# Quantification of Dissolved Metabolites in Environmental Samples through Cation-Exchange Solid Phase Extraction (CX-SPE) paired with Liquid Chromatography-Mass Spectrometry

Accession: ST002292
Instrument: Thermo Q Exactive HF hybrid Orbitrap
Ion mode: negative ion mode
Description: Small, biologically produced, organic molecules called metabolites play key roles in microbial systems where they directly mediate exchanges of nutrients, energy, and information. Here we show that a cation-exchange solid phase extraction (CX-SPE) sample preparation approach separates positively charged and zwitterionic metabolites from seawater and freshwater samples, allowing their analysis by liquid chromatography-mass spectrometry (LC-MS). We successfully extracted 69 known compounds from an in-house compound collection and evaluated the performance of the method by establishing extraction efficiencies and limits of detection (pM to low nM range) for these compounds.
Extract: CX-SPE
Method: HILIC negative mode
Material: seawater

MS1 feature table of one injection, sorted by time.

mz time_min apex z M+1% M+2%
265.148 4.88 7.3e4 - - -
129.030 4.88 5.5e4 - - -
175.062 4.90 2.9e5 - - -
198.078 4.90 2.6e5 - - -
172.062 4.90 2.5e5 - - -
108.019 4.90 2.1e5 - - -
225.090 4.90 1.5e5 - - -
202.073 4.90 1.4e5 - - -
160.062 4.90 1.3e5 - - -
119.061 4.90 1.3e5 - - -
69.008 4.90 1.2e5 - - -
76.987 4.90 9.1e4 - - -
212.132 4.90 9.1e4 - - -
158.047 4.90 9.0e4 - - -
121.059 4.90 8.8e4 - - -
239.106 4.90 8.3e4 - - -
203.093 4.90 8.1e4 - - -
95.060 4.90 5.8e4 - - -
117.019 4.90 5.7e4 - - -
137.046 4.90 5.1e4 - - -
293.753 4.90 4.9e4 - - -
94.997 4.90 3.6e4 - - -
93.008 4.91 2.1e5 - - -
227.145 4.91 1.1e5 - - -
190.073 4.93 1.5e5 - - -
161.083 4.93 1.4e5 - - -
61.017 4.93 1.4e5 - - -
62.013 4.93 1.2e5 - - -
61.961 4.93 1.1e5 - - -
146.035 4.93 9.7e4 - - -
133.040 4.93 9.1e4 - - -
233.155 4.93 6.1e4 - - -
201.078 4.93 5.7e4 - - -
183.037 4.95 1.4e5 - - -
228.070 4.95 4.6e4 - - -
62.001 4.95 3.6e4 - - -
61.861 4.96 2.2e5 - - -
62.114 4.96 2.2e5 - - -
61.116 4.96 2.0e5 - - -
61.974 4.96 5.1e4 - - -
250.892 4.99 1.9e5 - - -
221.875 4.99 1.0e5 - - -
117.091 4.99 7.3e4 - - -
61.036 4.99 7.1e4 - - -
358.055 4.99 6.0e4 - - -
96.959 5.01 1.4e5 - - -
251.032 5.01 1.4e5 - - -
227.141 5.01 1.4e5 - - -
304.087 5.01 1.4e5 - - -
161.913 5.01 1.2e5 - - -
515.175 5.01 1.1e5 - - -
112.998 5.01 8.7e4 - - -
479.104 5.01 5.3e4 - - -
215.010 5.01 5.3e4 - - -
148.970 5.01 4.9e4 - - -
137.940 5.02 1.9e5 - - -
231.944 5.02 9.4e4 - - -
288.059 5.02 7.1e4 - - -
293.761 5.02 6.7e4 - - -
136.101 5.02 4.7e4 - - -
134.046 5.04 2.0e5 - - -
141.001 5.04 1.5e5 - - -
215.997 5.04 1.3e5 - - -
61.998 5.04 1.0e5 - - -
223.872 5.04 9.3e4 - - -
297.154 5.04 8.4e4 - - -
228.205 5.05 7.6e4 - - -
313.932 5.09 1.4e5 - - -
61.027 5.09 9.4e4 - - -
95.032 5.09 7.4e4 - - -
328.156 5.09 4.9e4 - - -
212.878 5.09 4.9e4 - - -
248.080 5.09 4.4e4 - - -
390.176 5.10 1.7e5 1 27 -
108.019 5.10 1.4e5 - - -
134.071 5.10 1.4e5 - - -
200.094 5.10 1.1e5 - - -
104.024 5.10 1.1e5 - - -
135.056 5.10 8.9e4 - - -
110.043 5.10 8.2e4 - - -
164.071 5.10 8.1e4 - - -
190.002 5.10 7.8e4 - - -
79.029 5.10 7.4e4 - - -
164.065 5.10 5.4e4 - - -
118.040 5.12 2.4e5 - - -
79.956 5.12 1.9e5 - - -
117.055 5.12 1.2e5 - - -
149.076 5.12 6.7e4 - - -
119.946 5.12 3.7e4 - - -
122.024 5.12 3.7e4 - - -
136.103 5.13 6.5e4 - - -
165.041 5.13 3.6e4 - - -
258.922 5.16 6.3e4 - - -
167.053 5.18 1.2e5 - - -
228.033 5.20 4.0e4 - - -
61.002 5.21 1.7e5 - - -
96.969 5.21 4.9e4 - - -
108.995 5.21 4.6e4 - - -
110.939 5.21 4.4e4 - - -
172.121 5.23 8.0e4 - - -
94.962 5.23 4.8e4 - - -
109.051 5.24 7.2e4 - - -
61.027 5.26 6.5e4 - - -
326.188 5.26 4.2e4 - - -
152.035 5.26 3.9e4 - - -
382.207 5.26 3.7e4 - - -
103.039 5.27 4.1e4 - - -
124.001 5.27 3.6e4 - - -
221.155 5.29 4.9e4 - - -
61.017 5.31 5.6e4 - - -
225.077 5.31 4.0e4 - - -
114.935 5.32 2.9e5 - - -
235.122 5.32 1.3e5 - - -
61.998 5.32 7.7e4 - - -
224.093 5.32 7.3e4 - - -
196.025 5.32 6.3e4 - - -
126.904 5.32 4.2e4 - - -
187.007 5.34 1.9e5 - - -
134.071 5.34 1.5e5 - - -
125.035 5.34 1.0e5 - - -
94.040 5.34 8.5e4 - - -
212.017 5.34 7.0e4 - - -
84.027 5.34 6.6e4 - - -
191.057 5.34 4.7e4 - - -
292.192 5.34 3.6e4 - - -
112.051 5.34 3.6e4 - - -
161.035 5.35 1.8e5 - - -
171.831 5.35 3.7e4 - - -
260.130 5.37 4.6e4 - - -
241.072 5.37 3.5e4 - - -
108.056 5.38 2.1e5 - - -
149.046 5.38 1.6e5 - - -
108.019 5.38 1.4e5 - - -
104.024 5.38 1.1e5 - - -
69.008 5.38 1.1e5 - - -
164.046 5.38 7.0e4 - - -
79.029 5.38 6.9e4 - - -
84.019 5.38 6.7e4 - - -
151.062 5.38 6.0e4 - - -
125.071 5.38 5.3e4 - - -
84.044 5.38 5.1e4 - - -
150.030 5.38 4.2e4 - - -
149.083 5.38 4.2e4 - - -
178.062 5.38 3.6e4 - - -
133.065 5.43 7.0e4 - - -
171.102 5.43 6.0e4 - - -
215.105 5.45 3.8e4 - - -
154.025 5.46 1.1e5 - - -
227.105 5.46 4.9e4 - - -
157.012 5.46 3.9e4 - - -
147.056 5.49 4.0e4 - - -
61.116 5.51 1.5e5 - - -
169.834 5.51 6.5e4 - - -
109.941 5.51 3.7e4 - - -
115.014 5.53 3.8e4 - - -
88.003 5.54 4.2e4 - - -
269.249 5.54 3.7e4 - - -
167.053 5.57 1.2e5 - - -
196.065 5.57 1.1e5 - - -
69.008 5.57 9.6e4 - - -
61.017 5.57 7.1e4 - - -
139.051 5.57 5.1e4 - - -
288.910 5.57 4.6e4 - - -
226.181 5.57 4.1e4 - - -
108.045 5.57 3.8e4 - - -
382.207 5.57 3.5e4 - - -
61.005 5.57 3.5e4 - - -
66.009 5.59 2.3e5 - - -
123.067 5.59 1.5e5 - - -
108.019 5.59 1.3e5 - - -
161.083 5.59 1.2e5 - - -
76.987 5.59 8.3e4 - - -
79.029 5.59 7.8e4 - - -
104.024 5.59 7.2e4 - - -
94.040 5.59 6.3e4 - - -
152.046 5.59 5.4e4 - - -
123.019 5.59 5.2e4 - - -
94.004 5.59 5.1e4 - - -
146.046 5.59 4.9e4 - - -
176.082 5.59 4.6e4 - - -
191.057 5.59 3.8e4 - - -
148.070 5.59 3.6e4 - - -
149.083 5.62 6.2e4 - - -
94.962 5.62 4.3e4 - - -
159.030 5.62 3.7e4 - - -
238.128 5.64 8.4e4 - - -
88.039 5.64 4.3e4 - - -
471.944 5.65 3.9e4 - - -
243.100 5.67 5.4e4 - - -
179.057 5.67 4.4e4 - - -
214.109 5.67 4.0e4 - - -
116.034 5.67 3.8e4 - - -
200.057 5.67 3.8e4 - - -
150.067 5.68 2.9e5 - - -
162.078 5.68 2.0e5 - - -
90.009 5.68 2.0e5 - - -
135.067 5.68 1.9e5 - - -
146.072 5.68 1.9e5 - - -
144.056 5.68 1.9e5 - - -
198.078 5.68 1.9e5 - - -
177.078 5.68 1.7e5 - - -
189.078 5.68 1.7e5 - - -
173.083 5.68 1.5e5 - - -
119.061 5.68 1.4e5 - - -
121.040 5.68 1.3e5 - - -
190.073 5.68 1.2e5 - - -
202.073 5.68 1.2e5 - - -
89.013 5.68 1.2e5 - - -
161.046 5.68 1.0e5 - - -
225.089 5.68 1.0e5 - - -
119.024 5.68 8.8e4 - - -
158.047 5.68 8.3e4 - - -
228.089 5.68 7.4e4 - - -
191.094 5.68 7.4e4 - - -
199.074 5.68 7.1e4 - - -
174.067 5.68 6.2e4 - - -
237.090 5.68 6.0e4 - - -
201.089 5.68 5.4e4 - - -
117.045 5.68 5.1e4 - - -
243.088 5.68 4.7e4 - - -
178.062 5.68 4.2e4 - - -
257.116 5.68 4.0e4 - - -
175.062 5.70 2.2e5 - - -
172.062 5.70 1.9e5 - - -
160.051 5.70 1.4e5 - - -
216.089 5.70 1.3e5 - - -
133.040 5.70 1.2e5 - - -
156.056 5.70 1.1e5 - - -
210.079 5.70 1.0e5 - - -
148.062 5.70 1.0e5 - - -
183.067 5.70 1.0e5 - - -
204.089 5.70 8.9e4 - - -
188.094 5.70 8.8e4 - - -
239.106 5.70 8.2e4 - - -
229.084 5.70 6.2e4 - - -
211.074 5.70 6.1e4 - - -
203.093 5.70 6.0e4 - - -
188.057 5.70 5.9e4 - - -
255.100 5.70 5.7e4 - - -
155.036 5.70 5.5e4 - - -
251.105 5.70 5.4e4 - - -
176.057 5.70 5.3e4 - - -
218.105 5.70 5.0e4 - - -
189.089 5.70 4.9e4 - - -
230.105 5.70 4.7e4 - - -
93.045 5.70 4.4e4 - - -
205.073 5.70 3.8e4 - - -
193.073 5.70 3.8e4 - - -
141.001 5.71 1.3e5 - - -
158.126 5.71 5.6e4 - - -
269.104 5.71 3.9e4 - - -
157.012 5.71 3.9e4 - - -
183.004 5.73 1.3e5 - - -
212.019 5.73 5.9e4 - - -
61.036 5.73 5.9e4 - - -
312.173 5.73 5.5e4 - - -
285.271 5.73 4.0e4 - - -
164.035 5.74 9.2e4 - - -
265.148 5.74 7.3e4 - - -
198.954 5.74 4.4e4 - - -
199.098 5.74 4.2e4 - - -
168.030 5.76 4.0e4 - - -
101.035 5.77 4.1e4 - - -
122.035 5.79 1.8e5 - - -
123.067 5.79 1.4e5 - - -
84.044 5.79 5.2e4 - - -
191.010 5.79 4.6e4 - - -
179.057 5.79 4.2e4 - - -
215.129 5.81 4.8e4 - - -
79.956 5.82 2.1e5 - - -
97.999 5.82 2.0e5 - - -
101.023 5.82 1.5e5 - - -
386.183 5.82 3.7e4 - - -
94.996 5.84 4.9e4 - - -
78.973 5.84 4.6e4 - - -
198.078 5.87 1.5e5 - - -
204.089 5.87 7.2e4 - - -
200.057 5.87 4.8e4 - - -
159.030 5.87 4.6e4 - - -
154.014 5.87 3.6e4 - - -
119.053 5.88 4.1e4 - - -
94.963 5.88 3.7e4 - - -
239.113 5.90 5.1e4 - - -
205.050 5.90 4.1e4 - - -
167.053 5.92 1.2e5 - - -
183.067 5.92 7.0e4 - - -
90.009 5.93 1.9e5 - - -
225.077 5.93 4.0e4 - - -
137.024 5.93 4.0e4 - - -
132.867 5.95 8.5e4 - - -
126.030 5.95 5.6e4 - - -
110.024 5.96 1.0e5 - - -
212.132 5.98 7.1e4 - - -
61.002 5.99 1.2e5 - - -
152.071 5.99 5.2e4 - - -
157.012 5.99 3.7e4 - - -
91.039 6.01 7.7e4 - - -
127.076 6.01 4.9e4 - - -
421.170 6.01 4.8e4 - - -
366.036 6.01 3.7e4 - - -
386.183 6.01 3.6e4 - - -
95.024 6.06 2.8e5 - - -
122.035 6.06 2.7e5 - - -
90.009 6.06 2.6e5 - - -
96.056 6.06 2.4e5 - - -
108.056 6.06 2.3e5 - - -
108.019 6.06 2.3e5 - - -
93.008 6.06 2.3e5 - - -
173.083 6.06 2.1e5 - - -
135.067 6.06 2.0e5 - - -
116.024 6.06 2.0e5 - - -
138.067 6.06 2.0e5 - - -
134.072 6.06 1.9e5 - - -
175.062 6.06 1.9e5 - - -
172.062 6.06 1.8e5 - - -
162.078 6.06 1.8e5 - - -
123.067 6.06 1.6e5 - - -
189.078 6.06 1.6e5 - - -
67.029 6.06 1.6e5 - - -
149.046 6.06 1.6e5 - - -
121.040 6.06 1.6e5 - - -
89.013 6.06 1.3e5 - - -
160.062 6.06 1.1e5 - - -
202.073 6.06 1.1e5 - - -
174.078 6.06 1.1e5 - - -
104.024 6.06 1.0e5 - - -
84.019 6.06 1.0e5 - - -
210.078 6.06 9.6e4 - - -
94.040 6.06 8.9e4 - - -
165.078 6.06 8.8e4 - - -
151.062 6.06 8.1e4 - - -
135.030 6.06 7.8e4 - - -
98.035 6.06 7.3e4 - - -
122.071 6.06 6.6e4 - - -
84.027 6.06 6.5e4 - - -
137.046 6.06 6.3e4 - - -
95.068 6.06 6.2e4 - - -
243.100 6.06 5.7e4 - - -
93.045 6.06 4.9e4 - - -
94.004 6.06 4.1e4 - - -
111.044 6.06 3.8e4 - - -
257.240 6.07 5.3e4 - - -
379.138 6.07 4.4e4 - - -
285.271 6.07 4.0e4 - - -
172.991 6.09 1.4e5 - - -
250.145 6.09 3.8e4 - - -
76.003 6.11 5.0e4 - - -
90.009 6.12 2.3e5 - - -
69.008 6.12 9.5e4 - - -
119.024 6.12 8.1e4 - - -
203.093 6.12 6.9e4 - - -
108.995 6.12 5.1e4 - - -
111.008 6.12 4.3e4 - - -
123.019 6.12 4.1e4 - - -
242.105 6.12 3.8e4 - - -
181.062 6.12 3.8e4 - - -
108.045 6.12 3.7e4 - - -
93.017 6.14 3.9e4 - - -
61.004 6.14 3.8e4 - - -
183.983 6.15 4.3e4 - - -
254.013 6.20 6.5e4 - - -
193.050 6.21 4.6e4 - - -
78.973 6.21 4.2e4 - - -
61.116 6.23 1.3e5 - - -
99.044 6.24 4.0e4 - - -
215.998 6.28 4.1e4 - - -
243.088 6.28 3.8e4 - - -
207.050 6.28 3.6e4 - - -
122.035 6.29 1.6e5 - - -
61.027 6.29 7.8e4 - - -
226.010 6.29 4.9e4 - - -
199.073 6.29 3.9e4 - - -
112.039 6.31 6.1e4 - - -
114.935 6.32 2.7e5 - - -
140.986 6.32 1.6e5 - - -
122.024 6.32 4.0e4 - - -
136.991 6.34 7.2e4 - - -
312.012 6.34 6.3e4 - - -
212.016 6.34 5.9e4 - - -
164.046 6.34 4.6e4 - - -
228.205 6.34 4.0e4 - - -
150.030 6.34 3.9e4 - - -
285.271 6.36 3.7e4 - - -
159.077 6.37 3.8e4 - - -
114.935 6.39 2.8e5 - - -
167.053 6.40 1.3e5 - - -
421.170 6.45 5.7e4 - - -
61.002 6.47 2.0e5 - - -
61.017 6.47 1.3e5 - - -
139.998 6.47 4.6e4 - - -
94.962 6.47 4.3e4 - - -
134.072 6.48 1.2e5 - - -
212.019 6.48 6.8e4 - - -
156.056 6.48 6.2e4 - - -
191.094 6.48 6.0e4 - - -
109.051 6.48 5.5e4 - - -
191.057 6.48 5.2e4 - - -
142.040 6.48 5.0e4 - - -
166.014 6.48 4.6e4 - - -
269.104 6.48 3.7e4 - - -
